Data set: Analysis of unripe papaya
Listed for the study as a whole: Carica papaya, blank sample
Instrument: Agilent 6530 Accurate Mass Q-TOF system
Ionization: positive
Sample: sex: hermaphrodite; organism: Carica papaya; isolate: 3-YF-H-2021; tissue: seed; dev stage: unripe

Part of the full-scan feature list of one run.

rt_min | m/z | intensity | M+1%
4.53 | 228.157 | 3.8e3 | -
4.53 | 182.980 | 1.7e3 | -
4.54 | 145.047 | 2.9e3 | -
4.57 | 175.974 | 1.4e3 | -
4.59 | 182.976 | 1.5e3 | -
4.60 | 158.000 | 2.0e3 | -
4.60 | 202.998 | 1.2e3 | -
4.60 | 153.948 | 1.2e3 | -
4.61 | 122.963 | 1.8e3 | -
4.61 | 152.033 | 1.2e3 | -
4.62 | 237.085 | 1.7e3 | -
4.63 | 140.955 | 1.2e3 | -
4.70 | 130.964 | 2.1e3 | -
4.72 | 153.032 | 1.2e3 | -
4.73 | 129.019 | 1.2e3 | -
4.74 | 130.048 | 1.2e3 | -
4.74 | 128.024 | 1.4e3 | -
4.75 | 151.947 | 1.7e3 | -
4.77 | 128.950 | 1.4e3 | -
4.77 | 153.948 | 1.3e3 | -
4.77 | 140.956 | 1.2e3 | -
4.81 | 115.038 | 1.3e3 | -
4.86 | 190.534 | 1.3e3 | -
4.87 | 182.546 | 1.7e3 | -
4.87 | 152.037 | 1.3e3 | -
4.88 | 318.115 | 2.0e3 | -
4.88 | 204.030 | 1.5e3 | -
4.88 | 437.059 | 1.3e3 | -
4.89 | 370.065 | 1.9e3 | -
4.89 | 191.052 | 1.4e3 | -
4.89 | 128.949 | 1.2e3 | -
4.89 | 140.039 | 1.2e3 | -
4.89 | 152.034 | 1.5e3 | -
4.89 | 371.063 | 1.4e3 | 25
4.90 | 121.028 | 2.1e3 | -
4.90 | 170.028 | 1.6e3 | -
4.92 | 199.042 | 1.3e3 | -
4.92 | 129.021 | 1.2e3 | -
4.93 | 185.062 | 1.2e3 | -
4.93 | 143.004 | 2.1e3 | -
4.93 | 385.040 | 1.6e3 | -
4.94 | 153.032 | 1.4e3 | -
4.94 | 153.948 | 1.2e3 | -
4.98 | 158.000 | 2.0e3 | -
4.98 | 129.022 | 1.2e3 | -
5.02 | 153.950 | 1.4e3 | -
5.06 | 130.965 | 1.8e3 | -
5.06 | 128.024 | 1.5e3 | -
5.14 | 182.977 | 1.6e3 | -
5.14 | 128.950 | 1.6e3 | -
5.15 | 272.183 | 2.8e3 | -
5.15 | 96.961 | 1.6e3 | -
5.16 | 158.001 | 2.1e3 | -
5.18 | 139.963 | 1.2e3 | -
5.20 | 329.138 | 2.0e3 | -
5.23 | 152.035 | 1.6e3 | -
5.23 | 223.987 | 1.4e3 | -
5.23 | 175.975 | 1.3e3 | -
5.33 | 130.964 | 1.9e3 | -
5.36 | 182.978 | 1.7e3 | -
5.37 | 129.020 | 1.4e3 | -
5.40 | 195.120 | 1.7e3 | -
5.40 | 153.947 | 1.3e3 | -
5.43 | 250.116 | 1.7e3 | -
5.44 | 223.986 | 1.2e3 | -
5.45 | 129.022 | 1.2e3 | -
5.46 | 131.048 | 3.4e3 | -
5.46 | 329.137 | 1.2e3 | -
5.48 | 158.000 | 2.1e3 | -
5.49 | 144.064 | 1.4e3 | -
5.50 | 149.057 | 2.3e3 | -
5.52 | 182.975 | 1.2e3 | -
5.53 | 168.087 | 2.3e3 | -
5.53 | 182.979 | 1.5e3 | -
5.55 | 234.057 | 1.2e3 | -
5.62 | 182.980 | 1.6e3 | -
5.62 | 153.948 | 1.3e3 | -
5.65 | 128.024 | 1.5e3 | -
5.65 | 180.136 | 1.3e3 | -
5.65 | 129.021 | 1.3e3 | -
5.66 | 182.977 | 1.6e3 | -
5.68 | 175.975 | 1.2e3 | -
5.69 | 228.157 | 1.2e3 | -
5.69 | 182.975 | 1.7e3 | -
5.70 | 182.980 | 1.7e3 | -
5.74 | 223.987 | 1.5e3 | -
5.75 | 152.035 | 1.4e3 | -
5.76 | 129.021 | 1.3e3 | -
5.77 | 310.128 | 1.5e3 | -
5.79 | 129.022 | 1.2e3 | -
5.81 | 182.977 | 1.6e3 | -
5.83 | 158.000 | 2.1e3 | -
5.83 | 66.019 | 1.2e3 | -
5.84 | 128.024 | 1.4e3 | -
5.91 | 152.035 | 1.6e3 | -
5.94 | 153.033 | 1.6e3 | -
5.97 | 151.948 | 2.3e3 | -
5.99 | 157.999 | 1.9e3 | -
6.02 | 182.978 | 1.7e3 | -
6.05 | 128.950 | 1.5e3 | -
6.06 | 328.137 | 1.9e3 | -
6.10 | 223.985 | 1.3e3 | -
6.14 | 128.024 | 1.3e3 | -
6.14 | 175.975 | 1.2e3 | -
6.14 | 272.182 | 1.2e3 | -
6.14 | 328.134 | 1.2e3 | -
6.15 | 140.953 | 1.2e3 | -
6.19 | 152.035 | 1.5e3 | -
6.20 | 128.950 | 1.2e3 | -
6.21 | 158.000 | 1.7e3 | -
6.21 | 232.978 | 1.2e3 | -
6.23 | 129.022 | 1.2e3 | -
6.25 | 158.000 | 2.0e3 | -
6.26 | 157.998 | 1.5e3 | -
6.28 | 185.063 | 1.2e3 | -
6.30 | 182.977 | 1.7e3 | -
6.31 | 223.986 | 1.4e3 | -
6.32 | 232.978 | 1.2e3 | -
6.34 | 182.975 | 1.6e3 | -
6.42 | 121.051 | 2.6e3 | -
6.46 | 128.024 | 1.5e3 | -
6.47 | 182.978 | 1.5e3 | -
6.48 | 116.054 | 1.2e3 | -
6.50 | 182.981 | 1.8e3 | -
6.51 | 158.003 | 1.7e3 | -
6.52 | 140.955 | 1.2e3 | -
6.52 | 232.979 | 1.2e3 | -
6.52 | 133.066 | 1.4e3 | -
6.53 | 182.979 | 1.7e3 | -
6.54 | 130.965 | 1.8e3 | -
6.54 | 153.948 | 1.5e3 | -
6.54 | 223.990 | 1.2e3 | -
6.55 | 143.000 | 2.8e3 | -
6.61 | 153.031 | 1.5e3 | -
6.64 | 182.976 | 1.8e3 | -
6.65 | 152.035 | 1.3e3 | -
6.66 | 223.988 | 1.2e3 | -
6.67 | 153.034 | 1.2e3 | -
6.68 | 153.950 | 1.2e3 | -
6.70 | 158.001 | 1.7e3 | -
6.71 | 112.006 | 2.9e3 | -
6.72 | 182.980 | 1.6e3 | -
6.73 | 175.973 | 1.2e3 | -
6.76 | 153.033 | 1.3e3 | -
6.79 | 129.020 | 1.8e3 | -
6.79 | 182.978 | 1.7e3 | -
6.83 | 133.066 | 1.4e3 | -
6.84 | 128.024 | 1.4e3 | -
6.87 | 158.000 | 1.9e3 | -
6.90 | 142.959 | 1.4e3 | -
6.93 | 133.065 | 1.3e3 | -
6.94 | 140.955 | 1.4e3 | -
6.94 | 153.032 | 1.3e3 | -
6.94 | 130.964 | 1.8e3 | -
6.94 | 219.131 | 1.5e3 | -
6.98 | 137.020 | 1.2e3 | -
6.99 | 170.036 | 1.5e3 | -
7.01 | 232.975 | 1.5e3 | -
7.01 | 128.951 | 1.5e3 | -
7.01 | 178.017 | 1.4e3 | -
7.02 | 137.022 | 2.1e3 | -
7.02 | 182.979 | 2.0e3 | -
7.06 | 155.032 | 3.6e3 | -
7.06 | 161.024 | 1.4e3 | -
7.06 | 129.021 | 1.2e3 | -
7.07 | 223.985 | 1.2e3 | -
7.08 | 232.977 | 1.3e3 | -
7.09 | 178.020 | 1.7e3 | -
7.09 | 170.035 | 2.5e3 | -
7.10 | 339.054 | 1.3e3 | -
7.10 | 385.058 | 1.3e3 | -
7.11 | 334.110 | 2.5e3 | -
7.12 | 153.031 | 1.3e3 | -
7.12 | 128.953 | 1.2e3 | -
7.14 | 161.023 | 1.2e3 | -
7.14 | 169.050 | 1.2e3 | -
7.19 | 129.020 | 1.3e3 | -
7.24 | 128.950 | 1.2e3 | -
7.28 | 133.065 | 1.3e3 | -
7.28 | 153.948 | 1.7e3 | -
7.35 | 182.980 | 1.9e3 | -
7.36 | 152.035 | 1.6e3 | -
7.36 | 122.963 | 2.0e3 | -
7.38 | 223.986 | 1.2e3 | -
7.38 | 68.981 | 1.2e3 | -
7.38 | 175.974 | 1.2e3 | -
7.43 | 129.021 | 1.3e3 | -
7.44 | 223.986 | 1.4e3 | -
7.46 | 158.000 | 2.0e3 | -
7.46 | 152.035 | 1.7e3 | -
7.46 | 185.063 | 1.2e3 | -
7.52 | 232.978 | 1.4e3 | -
7.54 | 182.978 | 1.8e3 | -
7.57 | 153.946 | 1.4e3 | -
7.58 | 133.065 | 1.5e3 | -
7.58 | 223.988 | 1.2e3 | -
7.59 | 151.948 | 2.3e3 | -
7.59 | 182.975 | 1.6e3 | -
7.60 | 175.974 | 1.3e3 | -
7.61 | 179.116 | 1.4e3 | -
7.61 | 140.952 | 1.2e3 | -
7.62 | 129.019 | 1.3e3 | -
7.63 | 116.052 | 1.4e3 | -
7.63 | 153.031 | 1.3e3 | -
7.64 | 130.964 | 1.9e3 | -
7.64 | 129.020 | 1.4e3 | -
7.64 | 66.019 | 1.3e3 | -
7.65 | 128.950 | 1.3e3 | -
7.65 | 179.115 | 1.3e3 | -
7.68 | 182.978 | 1.8e3 | -
7.71 | 140.955 | 1.2e3 | -
7.80 | 133.067 | 1.3e3 | -
7.81 | 128.949 | 1.4e3 | -
7.81 | 128.952 | 1.4e3 | -
7.82 | 84.959 | 3.8e3 | -
7.83 | 185.064 | 1.2e3 | -
7.87 | 169.049 | 1.3e3 | -
7.88 | 129.021 | 1.3e3 | -
7.89 | 223.986 | 1.3e3 | -
7.90 | 128.024 | 1.5e3 | -
7.93 | 128.950 | 1.5e3 | -
7.94 | 116.051 | 1.2e3 | -
7.97 | 223.987 | 1.3e3 | -
7.98 | 182.977 | 1.6e3 | -
7.98 | 193.095 | 1.3e3 | -
7.99 | 232.978 | 1.3e3 | -
8.04 | 128.951 | 1.3e3 | -
8.05 | 128.023 | 1.2e3 | -
8.09 | 128.951 | 1.2e3 | -
8.14 | 232.976 | 1.2e3 | -
8.14 | 182.974 | 1.5e3 | -
8.15 | 152.035 | 1.4e3 | -
8.16 | 182.978 | 1.9e3 | -
8.17 | 129.021 | 1.5e3 | -
8.20 | 133.066 | 1.3e3 | -
8.23 | 203.137 | 1.4e3 | -
8.24 | 140.955 | 1.3e3 | -
8.24 | 149.043 | 1.2e3 | -
8.24 | 128.024 | 1.6e3 | -
8.26 | 232.978 | 1.3e3 | -
8.26 | 264.132 | 2.5e3 | -
8.30 | 175.974 | 1.5e3 | -
8.33 | 185.063 | 1.4e3 | -
8.38 | 140.954 | 1.2e3 | -
8.39 | 223.986 | 1.6e3 | -
8.40 | 152.035 | 1.4e3 | -
8.41 | 182.979 | 1.7e3 | -
8.41 | 128.025 | 1.2e3 | -
8.43 | 153.031 | 1.3e3 | -
8.46 | 264.131 | 1.3e3 | -
8.46 | 130.966 | 1.4e3 | -
8.47 | 143.002 | 2.4e3 | -
8.49 | 128.022 | 1.4e3 | -
8.50 | 153.031 | 1.5e3 | -
8.51 | 149.043 | 1.3e3 | -
8.53 | 129.020 | 1.4e3 | -
8.53 | 128.024 | 1.4e3 | -
8.54 | 139.963 | 1.2e3 | -
8.55 | 152.036 | 1.6e3 | -
8.55 | 348.127 | 1.2e3 | -
8.60 | 182.978 | 1.8e3 | -
8.60 | 133.065 | 1.4e3 | -
8.61 | 185.061 | 1.2e3 | -
8.62 | 143.000 | 2.8e3 | -
8.63 | 153.032 | 1.3e3 | -
8.63 | 128.950 | 1.4e3 | -
8.66 | 223.989 | 1.4e3 | -
8.67 | 140.956 | 1.5e3 | -
8.70 | 348.126 | 3.2e3 | -
8.73 | 133.067 | 1.4e3 | -
8.75 | 232.978 | 1.4e3 | -
8.75 | 111.009 | 2.8e3 | -
8.75 | 140.955 | 1.2e3 | -
8.76 | 175.975 | 1.3e3 | -
8.79 | 182.979 | 2.0e3 | -
8.79 | 128.024 | 1.6e3 | -
8.79 | 128.951 | 1.2e3 | -
8.80 | 116.052 | 1.2e3 | -
8.80 | 130.965 | 1.8e3 | -
8.83 | 223.986 | 1.4e3 | -
8.85 | 175.976 | 1.2e3 | -
8.87 | 158.000 | 1.8e3 | -
8.89 | 348.126 | 2.6e3 | 24
8.89 | 229.152 | 1.2e3 | -
8.89 | 182.978 | 1.3e3 | -
8.89 | 128.022 | 1.2e3 | -
8.90 | 383.006 | 1.8e3 | -
8.91 | 463.977 | 2.2e3 | -
8.91 | 157.999 | 1.3e3 | -
8.92 | 491.071 | 2.1e3 | -
8.93 | 152.045 | 1.8e3 | -
8.95 | 859.107 | 2.1e3 | -
8.95 | 435.024 | 1.8e3 | -
8.95 | 522.016 | 1.3e3 | -
8.96 | 383.009 | 3.8e3 | -
8.96 | 859.097 | 2.5e3 | -
8.96 | 492.061 | 2.1e3 | -
8.97 | 145.047 | 1.6e3 | -
8.97 | 329.111 | 1.5e3 | -
8.98 | 777.091 | 1.7e3 | -
8.98 | 368.053 | 1.5e3 | -
8.98 | 354.060 | 1.3e3 | -
8.98 | 133.066 | 1.3e3 | -
8.98 | 449.006 | 1.9e3 | -
8.99 | 427.080 | 1.3e3 | -
8.99 | 352.078 | 2.9e3 | 21
8.99 | 127.028 | 2.7e3 | -
9.00 | 763.113 | 2.5e3 | -
9.00 | 772.993 | 1.7e3 | -
9.00 | 890.045 | 1.7e3 | 48
9.00 | 116.052 | 1.4e3 | -
9.00 | 874.075 | 2.3e3 | -
9.00 | 387.998 | 1.3e3 | -
9.01 | 152.048 | 2.1e3 | -
9.02 | 504.996 | 3.1e3 | -
9.02 | 384.014 | 2.4e3 | -
9.03 | 506.040 | 3.2e3 | -
9.03 | 491.066 | 2.7e3 | -
9.04 | 504.999 | 3.1e3 | -
9.04 | 450.019 | 1.6e3 | -
9.04 | 860.094 | 2.4e3 | -
9.04 | 492.064 | 2.3e3 | -
9.07 | 463.973 | 3.2e3 | -
9.07 | 489.026 | 2.9e3 | -
9.09 | 117.056 | 1.3e3 | -
9.09 | 171.048 | 1.2e3 | -
9.10 | 449.007 | 1.9e3 | -
9.10 | 474.051 | 3.6e3 | -
9.10 | 231.042 | 1.4e3 | -
9.12 | 874.072 | 2.2e3 | -
9.12 | 411.056 | 1.5e3 | -
9.12 | 354.060 | 1.3e3 | -
9.14 | 475.047 | 3.1e3 | -
9.14 | 116.050 | 1.3e3 | -
9.16 | 450.017 | 1.5e3 | -
9.18 | 117.056 | 1.2e3 | -
9.19 | 763.119 | 1.4e3 | -
9.19 | 491.065 | 2.4e3 | -
9.19 | 368.053 | 1.5e3 | -
9.20 | 140.953 | 1.2e3 | -
9.22 | 763.110 | 1.7e3 | -
9.24 | 143.006 | 1.5e3 | -
9.25 | 182.980 | 1.5e3 | -
9.28 | 116.052 | 1.2e3 | -
9.29 | 354.060 | 1.2e3 | -
9.30 | 149.044 | 1.3e3 | -
9.31 | 157.999 | 1.9e3 | -
9.32 | 261.142 | 1.6e3 | -
9.35 | 314.102 | 2.6e3 | -
9.36 | 157.999 | 1.4e3 | -
9.38 | 261.140 | 1.6e3 | -
9.39 | 158.002 | 1.2e3 | -
9.41 | 332.102 | 1.3e3 | -
9.41 | 143.002 | 2.4e3 | -
9.44 | 410.051 | 1.8e3 | -
9.46 | 140.955 | 1.2e3 | -
9.46 | 182.980 | 1.6e3 | -
9.51 | 149.043 | 1.3e3 | -
9.52 | 140.952 | 1.3e3 | -
9.53 | 121.051 | 3.7e3 | -
9.56 | 473.054 | 1.7e3 | -
9.58 | 231.169 | 1.3e3 | -
9.60 | 112.006 | 2.4e3 | -
9.60 | 116.053 | 1.3e3 | -
9.60 | 152.038 | 1.3e3 | -
9.62 | 182.979 | 1.8e3 | -
9.62 | 153.032 | 1.2e3 | -
9.64 | 326.073 | 1.5e3 | -
9.64 | 130.964 | 1.8e3 | -
9.65 | 129.021 | 1.3e3 | -
9.65 | 158.001 | 1.8e3 | -
9.66 | 143.000 | 2.7e3 | -
9.67 | 139.965 | 1.3e3 | -
9.68 | 232.979 | 1.2e3 | -
9.70 | 158.001 | 1.9e3 | -
9.70 | 153.949 | 1.5e3 | -
9.70 | 149.043 | 1.2e3 | -
9.73 | 152.036 | 1.2e3 | -
9.75 | 153.032 | 1.2e3 | -
9.75 | 186.955 | 1.3e3 | -
9.76 | 128.950 | 1.5e3 | -
9.77 | 232.978 | 1.3e3 | -
9.77 | 134.059 | 3.5e3 | -
9.80 | 152.034 | 1.3e3 | -
9.81 | 140.955 | 1.2e3 | -
9.83 | 152.038 | 1.2e3 | -
9.85 | 182.974 | 1.5e3 | -
9.85 | 149.951 | 3.7e3 | -
9.86 | 122.963 | 1.9e3 | -
9.88 | 140.951 | 1.2e3 | -
9.88 | 185.062 | 1.3e3 | -
9.92 | 153.948 | 1.6e3 | -
9.92 | 129.020 | 1.3e3 | -
9.93 | 128.024 | 1.5e3 | -
9.94 | 182.978 | 1.8e3 | -
9.96 | 158.000 | 1.9e3 | -
9.99 | 140.953 | 1.3e3 | -
10.02 | 152.035 | 1.6e3 | -
10.02 | 154.964 | 1.2e3 | -
10.03 | 149.043 | 1.5e3 | -
